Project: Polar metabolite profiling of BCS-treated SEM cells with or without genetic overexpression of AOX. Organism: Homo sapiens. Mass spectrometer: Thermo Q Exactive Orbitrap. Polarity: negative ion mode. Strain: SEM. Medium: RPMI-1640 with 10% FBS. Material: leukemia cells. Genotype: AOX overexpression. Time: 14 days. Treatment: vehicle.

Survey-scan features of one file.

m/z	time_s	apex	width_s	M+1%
359.025	746	9.3e4	8	-
617.944	746	8.8e4	5	-
368.999	746	8.7e4	5	-
253.944	746	7.8e4	12	-
434.934	746	7.1e4	14	-
393.986	746	6.5e4	8	-
385.063	746	5.8e4	5	-
219.968	748	5.8e5	23	-
227.021	748	1.4e5	5	-
161.036	748	1.1e5	37	-
157.051	748	1.0e5	323	-
257.239	748	6.3e4	5	-
305.051	748	5.3e4	5	-
304.079	749	2.0e5	9	6
187.098	749	1.4e5	71	-
96.960	749	1.4e5	23	-
96.977	749	9.9e4	322	-
167.038	749	7.6e4	37	-
113.061	749	7.5e4	323	-
224.028	749	7.3e4	5	-
221.082	749	6.7e4	5	-
354.960	749	6.6e4	9	-
201.113	751	1.0e5	322	-
205.160	751	9.8e4	322	-
223.134	751	8.1e4	5	-
500.972	751	8.1e4	5	-
170.995	751	8.0e4	11	-
145.087	751	6.6e4	219	-
276.983	751	6.2e4	11	-
251.971	751	5.6e4	11	-
143.108	752	8.7e5	32	10
351.057	752	1.4e5	11	-
349.041	752	1.3e5	11	-
169.087	752	1.2e5	329	-
159.066	752	1.2e5	317	-
339.057	752	1.1e5	10	-
149.009	752	1.1e5	322	-
198.065	752	9.2e4	6	-
154.048	752	8.0e4	8	-
171.987	752	5.8e4	9	-
248.973	754	3.4e5	230	-
319.031	754	2.8e5	12	16
286.919	754	2.8e5	15	-
154.004	754	1.5e5	12	-
229.976	754	8.9e4	26	-
116.035	754	8.6e4	314	-
150.002	754	7.9e4	319	-
112.012	754	5.5e4	17	-
173.082	755	1.0e5	292	-
133.087	755	7.2e4	319	-
175.032	755	5.8e4	6	-
185.118	757	1.2e5	322	-
213.186	757	1.1e5	323	-
177.029	757	1.1e5	110	-
98.025	757	1.1e5	331	-
166.015	757	8.4e4	50	-
155.108	757	8.0e4	59	-
131.071	757	7.0e4	317	-
173.118	757	6.8e4	313	-
81.046	757	5.7e4	9	-
89.024	759	7.9e5	321	-
461.057	759	1.2e5	14	-
139.023	759	1.2e5	183	-
503.981	759	8.5e4	24	30
242.176	759	6.5e4	233	-
565.098	760	7.3e4	24	-
147.030	760	4.3e5	244	-
367.052	760	1.3e5	73	-
422.087	760	6.7e4	8	10
187.061	760	5.9e4	119	-
516.965	760	5.4e4	15	-
137.036	762	8.5e4	320	-
427.054	765	6.0e4	14	-
116.983	766	8.7e5	19	3
125.024	766	3.3e5	20	-
87.009	766	3.1e5	313	-
183.103	766	9.9e4	322	-
169.015	766	7.4e4	23	-
172.025	768	5.1e5	20	7
392.047	768	2.6e5	20	-
337.041	769	1.1e5	12	16
97.029	769	8.2e4	28	-
211.134	769	5.4e4	313	-
129.019	771	9.2e5	20	-
199.008	771	5.2e4	68	-
199.134	772	7.1e4	316	-
312.036	774	7.3e5	15	10
356.026	774	8.9e4	12	-
127.040	774	5.9e4	319	-
419.871	774	5.5e4	22	-
112.988	776	2.6e5	141	-
170.028	776	6.6e4	317	-
386.033	776	5.6e4	11	-
162.893	777	3.7e5	33	-
543.951	777	3.0e5	19	27
156.895	777	2.1e5	33	-
158.893	777	1.4e5	31	-
442.017	777	6.6e4	24	-
521.983	778	7.4e5	17	13
579.028	778	1.9e5	11	20
240.871	779	1.0e6	31	-
237.871	779	6.7e5	28	-
234.872	779	5.5e5	33	-
242.873	779	3.8e5	33	-
236.870	779	3.7e5	31	-
239.871	779	3.7e5	28	-
164.895	779	1.4e5	36	-
271.472	779	1.0e5	17	-
421.872	779	8.6e4	21	7
418.872	779	6.3e4	19	-
349.041	780	5.5e5	16	14
161.894	780	1.5e5	28	-
166.040	780	9.1e4	322	-
499.849	780	6.1e4	26	17
497.848	780	5.1e4	19	-
160.893	782	2.6e5	31	-
159.894	782	2.5e5	33	-
135.045	782	6.8e4	316	-
414.888	782	6.6e4	17	-
312.849	782	6.4e4	28	-
492.866	782	5.6e4	28	-
316.847	783	8.3e4	33	-
189.004	783	1.1e6	12	6
238.870	783	6.8e5	26	-
318.848	783	1.1e5	30	-
315.848	783	7.2e4	33	-
229.959	785	2.1e5	24	10
348.029	785	5.4e4	14	-
208.976	786	6.7e4	11	-
347.026	788	3.7e5	14	-
127.076	791	7.8e4	320	-
161.046	791	7.3e4	323	-
163.113	796	7.0e4	316	-
215.997	797	1.0e5	17	-
136.964	799	7.0e4	28	-
112.999	799	5.9e4	319	-
175.017	799	5.3e4	23	-
93.019	804	7.5e4	91	-
232.925	804	5.9e4	26	-
96.009	804	5.7e4	317	-
152.035	805	6.2e4	317	-
153.112	813	1.3e5	22	-
231.948	813	1.2e5	14	-
345.058	814	1.9e5	10	14
337.041	816	6.9e4	8	-
444.942	816	1.7e5	11	-
449.944	816	1.1e5	10	15
356.976	816	7.3e4	18	-
143.035	816	6.1e4	143	-
386.009	817	5.6e4	14	-
110.024	817	3.1e5	15	-
364.027	817	1.7e5	13	12
685.100	817	1.2e5	9	28
240.051	819	7.9e5	9	12
447.942	819	2.4e5	10	14
424.036	819	1.8e5	8	15
445.941	819	1.7e5	10	-
502.013	819	1.4e5	9	29
441.943	819	1.4e5	10	-
446.943	819	1.2e5	10	-
443.941	819	9.7e4	9	-
342.045	819	7.6e5	12	12
663.116	819	2.7e5	8	28
216.051	819	2.2e5	12	9
159.528	819	1.9e5	11	16
284.041	819	8.7e4	9	-
172.062	819	8.5e4	11	-
146.046	819	7.6e4	15	-
358.009	819	7.2e4	11	-
701.068	819	5.8e4	8	-
423.040	819	5.3e4	8	-
229.976	820	8.9e4	75	-
358.017	820	7.6e4	11	14
99.009	821	3.7e5	257	-
289.020	822	1.1e5	10	-
98.967	822	5.2e4	319	-
237.124	831	1.2e5	319	-
115.076	836	7.2e5	120	-
182.964	836	7.0e4	228	-
198.954	836	7.0e4	288	-
99.045	838	6.5e4	320	-
347.026	842	1.4e5	18	14
369.198	842	1.2e5	14	-
178.060	842	9.2e4	20	-
225.150	842	5.2e4	286	-
131.082	844	4.8e5	11	6
195.086	844	2.5e5	22	9
156.078	844	5.8e4	18	-
138.093	845	1.7e5	20	-
205.094	845	1.3e5	20	-
235.079	845	6.8e4	21	-
182.109	845	5.6e4	20	-
379.206	847	1.2e5	14	-
154.947	850	1.7e5	232	-
173.958	851	5.5e4	223	-
194.906	859	7.7e5	50	-
273.883	859	5.6e4	30	-
121.029	861	6.7e5	22	-
116.928	861	6.3e5	37	-
117.929	861	7.4e4	30	-
93.019	862	7.3e4	43	-
272.883	864	1.9e5	44	-
195.906	864	1.3e5	44	-
254.981	870	3.4e5	14	-
112.937	875	5.5e4	25	-
129.019	876	5.5e5	17	-
121.029	878	6.7e5	6	-
129.019	884	5.3e5	26	-
121.029	886	6.7e5	8	-
121.029	892	6.9e5	8	-
214.000	892	7.9e4	220	-
254.981	900	1.2e5	11	-
166.054	901	1.9e5	403	-
258.921	901	1.1e5	264	-
121.029	903	6.8e5	14	-
238.891	906	1.0e5	16	-
281.249	907	2.5e5	3	17
279.233	907	9.7e4	3	-
93.019	907	7.1e4	98	-
378.988	914	6.6e4	16	-
121.029	915	6.8e5	8	-
432.942	915	6.6e4	14	22
168.984	917	6.2e4	16	-
167.976	918	5.2e4	19	-
129.019	920	4.7e5	6	-
213.981	920	2.8e5	22	-
426.955	920	1.4e5	5	-
129.019	926	4.8e5	11	-
444.947	929	1.1e5	18	23
137.940	931	7.6e4	261	-
184.991	931	5.4e4	14	-
121.029	932	6.8e5	30	-
141.002	932	1.3e5	14	-
90.971	932	1.2e5	308	-
335.008	935	8.3e4	20	-
351.003	938	5.7e4	17	-
129.019	939	4.4e5	9	-
135.945	939	1.9e5	300	-
111.009	945	3.2e5	86	-
271.987	946	7.4e4	12	-
156.943	950	9.3e4	218	-
115.076	954	7.2e5	33	-
121.029	954	6.8e5	52	-
87.045	954	3.6e5	126	-
80.965	956	3.6e5	19	-
363.977	957	1.1e5	15	-
406.902	968	1.3e5	131	21
281.248	971	2.8e5	3	18
279.233	971	1.3e5	3	-
80.965	979	3.5e5	9	-
328.925	982	1.9e5	160	-
93.019	982	6.8e4	20	-
279.233	984	1.8e5	3	-
80.965	987	3.2e5	13	-
116.080	989	5.4e4	311	-
172.958	998	5.0e5	235	-
115.076	999	6.9e5	45	-
115.040	1001	2.6e5	50	-
314.886	1003	7.4e4	125	18
250.948	1007	1.3e5	146	-
121.029	1010	6.5e5	8	-
232.925	1010	8.5e4	217	-
80.965	1015	3.4e5	88	-
121.029	1017	6.3e5	14	-
279.233	1035	7.0e4	3	-
115.076	1039	7.1e5	41	-
121.029	1039	6.8e5	13	-
129.019	1039	5.0e5	38	-
111.009	1039	3.6e5	157	-
94.993	1040	2.2e5	112	-
154.960	1043	6.5e4	127	-
394.965	1046	7.6e5	27	16
172.970	1046	9.7e4	139	-
254.919	1048	7.5e4	90	-
306.985	1048	6.1e4	31	-
204.913	1051	7.3e4	53	-
262.907	1054	5.3e4	47	-
180.958	1054	5.1e4	209	-
244.906	1055	6.9e4	39	-
310.877	1057	6.1e4	15	-
416.842	1059	6.0e4	6	-
121.029	1062	6.9e5	108	-
129.019	1065	3.9e5	35	-
99.009	1065	2.8e5	22	-
983.676	1065	1.3e5	6	-
92.022	1065	1.2e5	331	-
803.072	1065	7.4e4	6	-
141.092	1065	7.1e4	317	-
93.019	1067	7.9e4	48	-
86.025	1067	7.4e4	86	-
162.951	1068	2.0e5	26	-
158.127	1068	1.2e5	326	-
118.041	1068	1.1e5	329	-
200.957	1068	1.1e5	13	-
127.004	1068	9.3e4	6	-
199.098	1068	9.2e4	322	-
909.037	1068	8.0e4	6	-
838.729	1068	6.8e4	6	-
79.865	1068	5.3e4	6	-
92.025	1070	7.0e4	34	-
253.927	1070	6.1e4	6	-
979.346	1071	8.7e4	9	-
220.918	1071	7.0e4	5	-
352.862	1072	3.4e5	21	-
392.855	1072	2.4e5	21	-
294.920	1072	2.2e5	7	-
115.003	1072	8.7e4	7	-
262.919	1072	6.3e4	7	-
232.925	1072	6.0e4	6	-
123.971	1074	4.4e5	37	-
162.966	1074	4.3e5	34	-
228.942	1074	4.2e5	31	-
150.962	1074	3.3e5	37	-
228.941	1074	3.0e5	9	-
79.865	1074	2.2e5	9	-
136.983	1074	1.2e5	7	-
73.978	1074	1.1e5	6	-
352.945	1074	9.8e4	7	-
350.870	1074	8.0e4	4	-
400.846	1075	2.7e5	6	-
185.976	1075	2.6e5	25	-
574.821	1075	2.1e5	24	-
182.923	1075	1.5e5	22	-
230.947	1075	1.4e5	8	-
103.413	1075	1.4e5	6	-
185.112	1075	1.3e5	329	-
226.018	1075	1.0e5	9	-
458.909	1075	9.2e4	7	-
72.534	1075	9.0e4	6	-
286.974	1075	8.5e4	9	-
328.879	1075	8.1e4	10	-
498.818	1077	1.2e5	19	-
348.911	1077	6.5e4	6	-
402.884	1077	6.9e5	25	-
269.958	1077	6.6e5	28	-
686.781	1077	5.3e5	16	-
246.898	1077	3.9e5	29	-
286.890	1077	3.8e5	25	-
188.930	1077	2.7e5	19	-
458.826	1077	2.2e5	15	-
646.791	1077	1.7e5	20	-
70.312	1077	1.2e5	9	-
399.884	1077	1.1e5	19	-
354.860	1077	1.0e5	21	-
237.932	1078	1.9e5	22	-
294.876	1078	1.4e5	28	-
256.926	1078	1.2e6	30	-
336.900	1078	1.1e6	26	-
362.891	1078	8.8e5	26	-
163.963	1078	7.6e5	31	-
950.692	1078	7.5e5	22	-
772.249	1078	6.3e5	19	64
732.094	1078	5.9e5	19	-
468.855	1078	5.8e5	25	-
180.926	1078	3.6e5	29	-
99.006	1078	3.6e5	26	-
343.897	1078	3.5e5	22	-
620.815	1078	3.2e5	20	-
124.972	1078	3.1e5	35	-
567.831	1078	3.0e5	13	-
832.744	1078	2.6e5	21	-
91.638	1078	1.8e5	22	-
73.978	1078	1.7e5	9	-
732.429	1078	1.7e5	9	-
163.017	1078	1.4e5	6	-
374.888	1078	1.1e5	7	-
614.305	1078	9.9e4	4	-
83.726	1078	8.9e4	28	-
527.830	1078	8.7e4	7	-
335.051	1078	6.1e4	7	-
548.828	1079	3.5e5	23	-
654.792	1079	2.3e5	19	-
334.929	1079	1.8e5	28	-
372.894	1079	1.7e5	7	-
648.120	1079	1.4e5	16	-
683.778	1079	1.3e5	20	-
481.887	1079	5.7e4	9	-
441.864	1080	1.2e6	23	-
402.872	1080	9.5e5	25	-
296.919	1080	9.2e5	28	-
368.884	1080	9.0e5	20	-
838.062	1080	7.7e5	22	-
666.282	1080	7.1e5	18	24
983.677	1080	6.8e5	20	-
873.383	1080	6.6e5	20	-
754.087	1080	6.4e5	22	-
767.418	1080	6.1e5	19	-
508.836	1080	5.5e5	21	-
673.799	1080	4.6e5	6	-
79.865	1080	3.0e5	7	-
454.351	1080	2.6e5	11	-
898.210	1080	2.6e5	23	-
176.976	1080	2.5e5	19	-
860.387	1080	1.7e5	7	-
82.087	1080	1.6e5	6	-
600.817	1080	1.5e5	16	-
101.989	1080	1.4e5	18	-
334.733	1080	1.4e5	18	-
417.861	1080	1.2e5	3	-
87.974	1080	1.2e5	6	-
